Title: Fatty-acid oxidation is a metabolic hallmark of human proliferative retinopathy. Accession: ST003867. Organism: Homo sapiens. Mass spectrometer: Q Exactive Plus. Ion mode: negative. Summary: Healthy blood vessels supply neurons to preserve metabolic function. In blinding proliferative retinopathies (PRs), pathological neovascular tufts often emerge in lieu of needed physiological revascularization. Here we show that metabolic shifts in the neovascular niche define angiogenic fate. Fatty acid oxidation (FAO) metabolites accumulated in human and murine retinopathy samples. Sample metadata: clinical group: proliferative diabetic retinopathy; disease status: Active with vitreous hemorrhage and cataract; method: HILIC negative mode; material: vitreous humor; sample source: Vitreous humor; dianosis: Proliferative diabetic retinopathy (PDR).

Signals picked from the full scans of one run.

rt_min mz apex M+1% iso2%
7.78 145.014 1.5e6 6 -
7.78 165.041 1.4e6 7 -
7.78 209.030 7.9e5 8 -
7.78 194.928 6.8e5 - -
7.78 118.942 3.8e5 - -
7.78 127.077 3.4e5 - -
7.78 99.045 3.4e5 - -
7.78 142.999 2.6e5 - -
7.78 191.020 1.8e5 - -
7.78 174.937 1.5e5 - -
7.78 262.953 1.5e5 - -
7.78 216.909 5.2e5 - -
7.78 178.963 4.0e5 - -
7.78 208.935 3.9e5 - -
7.78 200.945 2.4e5 - -
7.78 87.009 2.2e5 - -
7.78 210.932 1.9e5 - -
7.78 252.915 1.7e5 - -
7.78 340.931 1.4e5 - -
7.79 105.019 1.2e6 - -
7.79 108.996 1.2e6 - -
7.80 122.025 3.6e5 - -
7.80 187.061 1.4e5 - -
7.82 135.030 4.6e5 - -
7.82 89.024 1.7e6 - -
7.82 105.019 1.3e6 4 -
7.82 166.015 5.8e5 8 -
7.82 122.025 5.5e5 10 -
7.82 130.087 1.4e5 - -
7.83 117.019 5.2e5 - -
7.83 172.951 2.5e5 - -
7.84 142.999 2.2e5 - -
7.86 105.019 1.3e6 - -
7.86 434.300 2.1e5 - -
7.88 108.996 7.7e5 - -
7.88 175.051 1.5e5 - -
7.89 230.997 2.6e5 - -
7.89 142.999 2.5e5 - -
7.89 416.270 1.7e5 - -
7.89 129.019 1.9e5 - -
7.90 76.970 1.7e6 - -
7.90 145.014 5.5e5 - -
7.91 117.019 4.9e5 - -
7.91 390.255 2.3e5 - -
7.91 189.004 1.6e5 - -
7.92 89.024 1.6e6 - -
7.92 177.040 7.4e5 - -
7.92 493.318 2.8e5 - -
7.92 71.014 2.5e5 - -
7.92 449.292 1.7e5 - -
7.92 101.024 5.3e5 - -
7.92 212.066 3.3e5 - -
7.92 172.951 3.0e5 - -
7.92 514.303 2.2e5 - -
7.92 175.035 1.8e5 - -
7.93 117.019 4.9e5 - -
7.93 255.985 2.4e5 - -
7.94 105.019 1.2e6 - -
7.94 256.977 1.7e5 - -
7.94 175.051 1.4e5 - -
7.95 177.040 7.1e5 - -
7.95 132.996 2.0e5 - -
7.95 142.999 1.8e5 - -
7.96 273.007 1.5e5 - -
7.97 89.024 1.5e6 - -
7.97 172.951 2.5e5 - -
7.98 76.970 1.9e6 - -
7.98 177.040 7.5e5 - -
7.98 115.004 6.5e5 - -
8.00 105.019 1.2e6 - -
8.00 145.014 6.2e5 - -
8.01 101.024 5.7e5 3 -
8.01 117.019 4.6e5 - -
8.02 76.970 1.6e6 - -
8.03 117.019 4.4e5 - -
8.03 142.999 2.0e5 - -
8.04 212.065 3.0e5 - -
8.04 172.951 2.9e5 - -
8.04 76.970 1.7e6 - -
8.07 105.019 1.2e6 - -
8.07 145.014 5.4e5 - -
8.07 135.030 3.9e5 - -
8.08 105.019 1.1e6 - -
8.08 216.981 9.3e5 8 5
8.09 115.004 5.3e5 - -
8.10 108.996 8.8e5 - -
8.10 117.019 4.6e5 3 -
8.10 89.024 1.5e6 - -
8.10 177.040 7.1e5 - -
8.11 253.021 1.6e6 - -
8.11 121.030 8.1e5 - -
8.11 119.017 4.2e5 - -
8.11 142.999 1.9e5 - -
8.11 94.979 1.8e5 - -
8.11 175.051 1.5e5 - -
8.14 108.996 9.3e5 - -
8.14 172.951 3.1e5 - -
8.14 71.014 2.0e5 - -
8.15 105.019 9.2e5 - -
8.15 73.029 1.5e5 - -
8.16 145.014 5.0e5 - -
8.16 142.999 1.7e5 - -
8.16 89.024 1.6e6 - -
8.16 117.019 4.5e5 - -
8.17 122.033 2.0e5 - -
8.18 89.024 1.6e6 - -
8.19 108.996 7.3e5 - -
8.19 105.019 1.2e6 - -
8.20 145.014 5.3e5 - -
8.20 117.019 4.5e5 - -
8.22 142.999 1.7e5 - -
8.22 467.302 1.4e5 - -
8.24 433.104 1.4e5 - -
8.24 105.019 1.2e6 - -
8.24 172.951 2.9e5 - -
8.25 105.019 1.1e6 - -
8.25 179.035 5.6e5 - -
8.25 137.024 4.5e5 - -
8.25 116.929 3.5e5 - -
8.26 135.045 2.1e5 - -
8.26 175.037 1.5e5 - -
8.26 89.024 1.7e6 - -
8.26 216.981 6.8e5 - -
8.27 172.952 3.2e5 - -
8.27 112.937 1.5e5 - -
8.27 172.951 3.0e5 - -
8.28 89.024 1.6e6 - -
8.28 145.014 4.9e5 4 -
8.28 117.019 4.2e5 - -
8.28 115.004 5.0e5 - -
8.28 142.020 4.5e5 - -
8.29 105.019 1.3e6 4 -
8.29 116.929 4.1e5 - -
8.29 254.020 1.5e5 - -
8.30 112.937 5.8e5 - -
8.31 108.996 8.2e5 - -
8.32 112.937 6.4e5 - -
8.32 89.024 1.5e6 - -
8.32 129.019 1.7e5 - -
8.34 224.971 3.7e5 - -
8.36 212.065 3.0e5 - -
8.37 108.996 8.6e5 - -
8.37 473.165 1.8e5 - -
8.38 172.951 3.2e5 - -
8.38 142.999 1.7e5 - -
8.38 194.961 1.8e5 - -
8.39 95.980 4.9e5 - -
8.39 119.017 4.0e5 - -
8.39 172.952 2.6e5 - -
8.40 175.036 1.4e5 - -
8.41 89.024 1.6e6 4 -
8.42 177.040 7.9e5 - -
8.42 132.996 2.1e5 - -
8.42 121.030 4.1e5 - -
8.43 145.014 3.6e5 - -
8.46 105.019 1.1e6 - -
8.46 89.024 1.7e6 - -
8.46 313.042 2.2e5 - -
8.47 155.947 7.7e5 - -
8.47 95.980 4.5e5 - -
8.47 175.051 1.4e5 - -
8.49 89.024 1.5e6 - -
8.49 172.951 2.9e5 - -
8.49 105.019 1.2e6 - -
8.50 135.030 3.7e5 - -
8.50 234.976 1.7e5 - -
8.50 96.970 7.8e5 - -
8.50 172.950 3.2e5 - -
8.51 175.035 1.5e5 - -
8.52 117.019 4.2e5 - -
8.52 172.951 3.7e5 - -
8.52 261.007 2.0e5 - -
8.52 71.014 1.8e5 - -
8.53 105.019 1.1e6 - -
8.54 96.970 1.5e6 - -
8.54 174.947 5.7e5 - -
8.56 108.996 8.7e5 - -
8.56 78.959 5.6e5 - -
8.56 142.999 1.7e5 - -
8.57 212.065 3.0e5 - -
8.58 89.024 1.7e6 - -
8.58 96.970 1.6e6 - -
8.58 168.963 2.4e5 - -
8.59 116.929 6.0e5 - -
8.60 175.051 1.4e5 - -
8.60 116.929 6.1e5 - -
8.60 175.036 1.4e5 - -
8.60 173.962 1.4e5 - -
8.61 105.019 1.2e6 - -
8.62 108.996 8.4e5 - -
8.63 119.017 4.2e5 - -
8.65 89.024 1.5e6 - -
8.65 108.996 8.2e5 - -
8.65 115.004 4.2e5 - -
8.65 105.019 1.1e6 - -
8.67 105.019 1.1e6 - -
8.67 135.030 3.4e5 - -
8.68 175.051 1.4e5 - -
8.68 108.996 8.3e5 - -
8.69 89.024 1.4e6 - -
8.71 115.004 4.5e5 - -
8.73 89.024 1.5e6 - -
8.73 105.019 1.0e6 - -
8.73 156.991 4.0e5 - -
8.73 172.952 3.4e5 - -
8.73 246.992 3.4e5 - -
8.75 108.996 8.3e5 - -
8.75 246.940 3.0e5 - -
8.76 89.024 1.4e6 - -
8.76 105.019 1.0e6 - -
8.76 142.020 3.7e5 - -
8.76 172.950 3.3e5 - -
8.76 233.978 2.1e5 - -
8.76 71.014 1.7e5 - -
8.76 177.040 7.2e5 - -
8.77 105.019 1.1e6 - -
8.77 108.996 7.3e5 - -
8.78 89.024 1.5e6 - -
8.82 89.024 1.5e6 - -
8.82 172.952 3.4e5 - -
8.83 73.029 1.5e5 - -
8.84 119.017 3.6e5 - -
8.84 142.999 1.5e5 - -
8.85 177.040 7.0e5 - -
8.85 135.030 3.1e5 - -
8.85 173.962 1.5e5 - -
8.86 89.024 1.4e6 - -
8.87 95.980 5.3e5 - -
8.87 172.964 3.6e5 - -
8.88 89.024 1.4e6 - -
8.88 105.019 1.1e6 - -
8.88 172.950 3.3e5 - -
8.88 116.929 1.5e6 - -
8.90 142.020 3.4e5 - -
8.91 95.980 4.9e5 - -
8.91 121.030 2.9e5 - -
8.92 172.951 3.6e5 - -
8.92 212.066 2.6e5 - -
8.92 192.911 1.6e5 - -
8.95 195.906 4.5e5 12 -
8.95 212.065 2.7e5 - -
8.95 117.929 2.5e5 - -
8.95 196.903 1.5e5 - -
8.96 95.980 4.6e5 - -
8.97 172.951 3.5e5 - -
8.97 272.883 5.2e5 - -
8.97 142.020 3.2e5 - -
8.98 418.105 3.7e5 - -
8.98 77.970 1.6e5 - -
8.98 142.020 2.8e5 - -
8.99 212.067 2.7e5 - -
9.00 105.019 1.0e6 - -
9.00 119.017 3.4e5 7 -
9.00 142.020 3.2e5 - -
9.00 71.014 1.6e5 - -
9.03 142.020 3.1e5 - -
9.04 89.024 1.4e6 - -
9.05 89.024 1.3e6 - -
9.05 294.943 1.6e5 - -
9.05 76.970 1.9e6 - -
9.05 105.019 9.1e5 - -
9.09 108.996 6.5e5 - -
9.09 105.019 1.0e6 5 -
9.10 95.980 4.8e5 - -
9.10 172.968 1.6e5 - -
9.10 175.035 1.4e5 - -
9.12 89.024 1.4e6 - -
9.12 312.987 1.6e5 - -
9.13 76.970 1.9e6 - -
9.13 115.004 3.6e5 - -
9.13 117.019 3.4e5 - -
9.14 142.020 2.9e5 - -
9.14 133.014 1.4e5 - -
9.14 105.019 9.8e5 - -
9.14 174.962 7.2e5 - -
9.14 119.017 3.6e5 - -
9.14 172.952 3.4e5 - -
9.15 177.040 6.6e5 - -
9.15 172.951 3.8e5 - -
9.15 212.065 2.7e5 - -
9.16 313.931 1.6e5 - -
9.17 108.996 6.7e5 - -
9.18 89.024 1.4e6 - -
9.18 105.019 9.0e5 - -
9.20 76.970 1.8e6 - -
9.21 142.020 2.8e5 - -
9.22 115.004 3.5e5 - -
9.22 294.889 2.5e5 - -
9.22 89.024 1.4e6 - -
9.22 234.922 9.6e5 - -
9.22 234.929 1.8e5 - -
9.23 310.902 1.5e6 - -
9.23 136.991 3.8e5 - -
9.23 142.020 2.6e5 - -
9.23 214.969 1.9e5 - -
9.23 117.019 3.2e5 - -
9.23 345.014 1.6e5 - -
9.24 89.024 1.3e6 - -
9.24 212.067 2.7e5 - -
9.24 312.899 2.3e5 - -
9.25 292.946 1.4e6 - -
9.25 233.924 1.3e6 - -
9.25 155.947 8.6e5 - -
9.25 330.998 3.9e5 - -
9.25 311.902 3.5e5 10 -
9.26 370.869 4.9e5 27 20
9.27 175.954 2.3e5 - -
9.27 292.892 1.8e6 - -
9.27 95.980 5.6e5 - -
9.27 156.944 5.7e5 - -
9.27 173.962 1.4e5 - -
9.30 156.952 1.4e5 - -
9.30 401.078 1.1e6 - -
9.30 105.019 9.2e5 - -
9.30 116.929 7.2e5 - -
9.30 177.040 6.1e5 - -
9.30 293.891 3.4e5 - -
9.30 142.020 2.7e5 - -
9.30 96.977 3.0e5 - -
9.32 293.945 2.1e5 - -
9.32 89.024 1.4e6 5 -
9.33 402.082 2.7e5 - -
9.34 105.019 8.5e5 - -
9.34 142.020 2.7e5 - -
9.34 129.019 4.3e5 - -
9.36 85.029 6.2e5 - -
9.36 212.065 2.9e5 - -
9.37 76.970 1.8e6 - -
9.37 205.035 1.5e6 - -
9.37 111.011 2.5e5 - -
9.38 111.003 1.9e5 - -
9.40 191.037 7.0e5 - -
9.40 175.013 1.5e5 - -
9.40 111.005 3.7e5 - -
9.41 103.040 1.4e5 - -
9.41 194.027 5.8e5 - -
9.41 113.013 5.3e5 - -
9.41 142.020 2.6e5 - -
9.42 202.026 1.8e5 - -
9.42 154.999 8.1e5 - -
9.42 111.012 4.5e5 - -
9.42 203.024 1.8e5 - -
9.43 111.006 3.9e5 - -
9.44 201.026 1.1e6 - -
9.44 288.988 8.7e5 - -
9.44 250.986 3.4e5 - -
9.44 294.994 1.1e6 - -
9.44 236.992 3.3e5 - -
9.45 184.977 3.3e5 - -
9.46 273.010 8.2e5 - -
9.46 213.002 8.0e5 - -
9.46 147.030 1.6e6 - -
9.46 130.999 9.3e5 - -
9.46 293.997 3.6e5 - -
9.47 212.065 2.4e5 - -
9.48 174.993 3.8e5 - -
9.48 213.074 2.0e5 - -
9.48 202.988 1.9e5 - -
9.49 405.029 2.9e5 - -
9.49 372.971 1.9e5 - -
9.50 168.999 6.0e5 - -
9.50 111.005 4.2e5 - -
9.51 101.024 2.6e5 - -
9.51 218.007 3.9e5 - -
9.52 111.013 4.4e5 - -
9.52 111.004 3.3e5 - -
9.52 254.961 1.5e5 - -
9.53 111.014 1.5e5 - -
9.54 202.026 1.8e5 - -
9.54 190.935 4.8e5 - -
9.55 191.105 5.3e5 - -
9.55 156.991 2.1e5 - -
9.56 214.080 1.9e5 - -
9.57 212.064 2.2e5 - -
9.57 191.040 4.3e5 - -
9.58 202.988 1.5e5 - -
9.60 89.024 1.6e6 - -
9.60 212.064 2.0e5 - -
9.61 113.014 2.6e5 - -
9.63 89.024 1.6e6 - -
9.63 111.012 2.2e5 - -
9.63 468.286 1.6e5 - -
9.63 115.004 3.1e5 - -
9.64 191.044 1.5e5 - -
9.65 172.950 2.6e5 - -
9.66 214.082 1.5e5 - -
9.66 212.064 2.7e5 - -
9.67 87.009 1.5e6 - -
9.67 105.019 6.3e5 - -
9.67 172.950 4.1e5 - -
9.68 89.024 1.7e6 - -
9.68 191.013 6.2e5 - -
9.68 212.064 3.2e5 - -
9.69 105.019 7.2e5 - -
9.69 117.019 4.0e5 - -
9.69 255.233 1.7e5 - -
9.70 512.331 2.2e5 - -
9.70 89.024 1.6e6 - -
9.70 129.019 6.5e5 - -
9.70 96.976 3.0e5 - -
